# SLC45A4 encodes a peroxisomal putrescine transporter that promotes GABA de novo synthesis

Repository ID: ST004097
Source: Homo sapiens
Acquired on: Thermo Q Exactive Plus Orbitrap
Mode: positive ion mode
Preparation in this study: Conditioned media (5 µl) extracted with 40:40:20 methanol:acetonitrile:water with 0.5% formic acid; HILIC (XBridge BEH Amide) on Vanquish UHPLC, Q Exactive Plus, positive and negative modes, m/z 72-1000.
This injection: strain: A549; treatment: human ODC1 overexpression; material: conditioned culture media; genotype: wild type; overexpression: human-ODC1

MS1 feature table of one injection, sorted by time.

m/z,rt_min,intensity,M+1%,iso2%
296.100,8.16,6.7e4,-,-
438.379,8.19,3.8e4,-,-
247.034,8.21,8.0e4,-,-
366.139,8.21,5.2e4,-,-
232.023,8.22,5.4e4,-,-
123.081,8.22,4.0e4,-,-
205.147,8.22,4.1e4,-,-
138.030,8.24,4.3e4,-,-
188.092,8.25,3.9e4,-,-
217.107,8.25,1.0e5,-,-
107.967,8.27,1.3e5,-,-
230.175,8.27,3.9e4,-,-
241.116,8.28,4.2e4,-,-
503.330,8.30,3.9e4,-,-
540.330,8.31,5.6e4,59,-
606.872,8.32,4.4e4,-,-
650.396,8.33,6.2e4,49,-
261.131,8.33,4.5e4,-,-
584.356,8.33,6.4e4,59,-
217.106,8.34,1.0e5,-,-
606.370,8.34,7.6e4,-,-
628.383,8.34,6.0e4,-,-
262.113,8.34,4.0e4,-,-
451.288,8.36,3.9e4,-,-
205.033,8.36,6.6e4,-,-
680.442,8.36,4.3e4,-,-
518.317,8.37,6.7e4,-,-
177.038,8.37,9.2e4,-,-
496.304,8.37,4.3e4,-,-
562.343,8.39,7.9e4,-,-
220.044,8.39,6.1e4,-,-
694.422,8.39,5.0e4,-,-
155.076,8.39,4.1e4,-,-
672.409,8.39,4.1e4,-,-
322.213,8.39,4.0e4,-,-
228.983,8.41,5.2e4,-,-
319.039,8.42,1.0e5,-,-
341.021,8.42,3.8e4,-,-
268.176,8.43,4.2e4,-,-
318.264,8.43,4.8e4,-,-
309.217,8.43,4.3e4,-,-
562.845,8.43,4.2e4,-,-
564.359,8.44,4.3e4,-,-
94.066,8.44,3.9e4,-,-
197.128,8.45,3.9e4,-,-
198.149,8.46,4.1e4,-,-
185.165,8.47,4.3e4,-,-
481.317,8.48,4.2e4,-,-
217.106,8.49,1.1e5,-,-
429.275,8.50,3.8e4,-,-
157.974,8.54,4.0e4,-,-
119.086,8.54,5.5e4,-,-
203.934,8.55,6.8e4,-,-
168.946,8.55,4.4e4,-,-
172.133,8.56,3.9e4,-,-
217.106,8.57,1.1e5,-,-
180.087,8.57,4.1e4,-,-
460.276,8.58,4.7e4,-,-
176.997,8.59,4.5e4,-,-
584.356,8.60,4.3e4,-,-
280.954,8.60,4.5e4,-,-
160.181,8.62,4.5e4,-,-
184.889,8.63,8.2e4,-,-
144.928,8.63,7.7e4,-,-
102.067,8.63,2.0e5,-,-
317.209,8.63,4.8e4,-,-
186.995,8.65,7.7e4,-,-
217.107,8.66,1.0e5,-,-
208.935,8.66,3.9e4,-,-
180.978,8.66,5.4e4,-,-
217.107,8.68,1.1e5,-,-
115.123,8.68,6.0e4,-,-
119.086,8.68,4.9e4,-,-
247.004,8.68,4.3e4,-,-
119.085,8.71,4.7e4,-,-
354.264,8.71,4.7e4,-,-
157.050,8.71,4.3e4,-,-
108.081,8.72,4.0e4,-,-
163.983,8.72,3.9e4,-,-
564.359,8.73,3.8e4,-,-
100.051,8.73,5.4e4,-,-
108.056,8.73,4.7e4,-,-
214.006,8.74,2.0e5,-,-
265.177,8.74,8.4e4,-,-
355.042,8.74,4.9e4,-,-
446.260,8.74,4.6e4,-,-
155.043,8.74,4.3e4,-,-
196.154,8.74,3.8e4,-,-
114.103,8.74,2.1e5,-,-
339.077,8.74,7.3e4,-,-
206.102,8.74,4.2e4,-,-
584.356,8.74,4.1e4,-,-
351.029,8.74,3.9e4,-,-
383.041,8.75,1.1e5,-,-
178.059,8.75,8.3e4,-,-
170.042,8.75,7.7e4,-,-
180.049,8.75,6.4e4,-,-
209.078,8.75,6.0e4,-,-
181.139,8.75,4.6e4,-,-
313.931,8.75,1.1e5,-,-
